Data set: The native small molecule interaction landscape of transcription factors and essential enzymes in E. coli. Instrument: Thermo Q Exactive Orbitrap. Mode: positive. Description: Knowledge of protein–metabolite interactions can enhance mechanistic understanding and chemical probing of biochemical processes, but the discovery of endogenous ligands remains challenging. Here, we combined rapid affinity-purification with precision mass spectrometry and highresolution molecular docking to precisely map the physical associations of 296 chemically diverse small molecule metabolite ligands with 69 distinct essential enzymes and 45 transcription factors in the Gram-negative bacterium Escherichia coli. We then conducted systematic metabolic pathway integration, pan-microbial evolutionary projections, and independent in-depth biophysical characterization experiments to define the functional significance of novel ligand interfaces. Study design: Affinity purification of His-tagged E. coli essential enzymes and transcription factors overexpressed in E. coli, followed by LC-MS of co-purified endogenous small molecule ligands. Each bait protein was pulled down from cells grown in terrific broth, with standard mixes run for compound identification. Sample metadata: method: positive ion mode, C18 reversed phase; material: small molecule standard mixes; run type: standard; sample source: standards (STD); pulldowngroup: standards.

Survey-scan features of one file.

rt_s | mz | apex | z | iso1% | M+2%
53 | 311.167 | 3.1e4 | - | - | -
53 | 271.006 | 2.4e4 | - | - | -
54 | 401.018 | 1.3e5 | - | - | -
54 | 281.014 | 4.1e4 | - | - | -
54 | 179.000 | 3.2e4 | - | - | -
54 | 217.988 | 2.9e4 | - | - | -
54 | 175.988 | 2.6e4 | - | - | -
54 | 248.032 | 2.6e4 | - | - | -
55 | 344.995 | 2.0e5 | - | - | -
55 | 273.041 | 2.0e5 | - | - | -
55 | 298.990 | 1.9e5 | - | - | -
55 | 255.031 | 1.7e5 | - | - | -
55 | 264.986 | 1.7e5 | - | - | -
55 | 486.950 | 1.6e5 | - | - | -
55 | 344.971 | 1.6e5 | - | - | -
55 | 305.050 | 1.6e5 | - | - | -
55 | 271.012 | 1.6e5 | - | - | -
55 | 298.000 | 1.5e5 | - | - | -
55 | 384.917 | 1.4e5 | - | - | -
55 | 251.009 | 1.3e5 | - | - | -
55 | 283.984 | 1.3e5 | - | - | -
55 | 179.070 | 1.2e5 | - | - | -
55 | 326.960 | 1.2e5 | - | - | -
55 | 227.036 | 1.2e5 | - | - | -
55 | 306.992 | 9.7e4 | - | - | -
55 | 274.963 | 9.6e4 | - | - | -
55 | 354.955 | 9.3e4 | - | - | -
55 | 222.991 | 8.7e4 | - | - | -
55 | 364.911 | 8.4e4 | - | - | -
55 | 397.925 | 7.6e4 | - | - | -
55 | 236.991 | 7.5e4 | - | - | -
55 | 168.054 | 7.4e4 | - | - | -
55 | 312.016 | 6.2e4 | - | - | -
55 | 334.966 | 6.0e4 | - | - | -
55 | 404.974 | 5.8e4 | - | - | -
55 | 307.984 | 5.7e4 | - | - | -
55 | 374.886 | 5.5e4 | - | - | -
55 | 369.930 | 5.5e4 | - | - | -
55 | 348.931 | 5.4e4 | - | - | -
55 | 434.892 | 5.3e4 | - | - | -
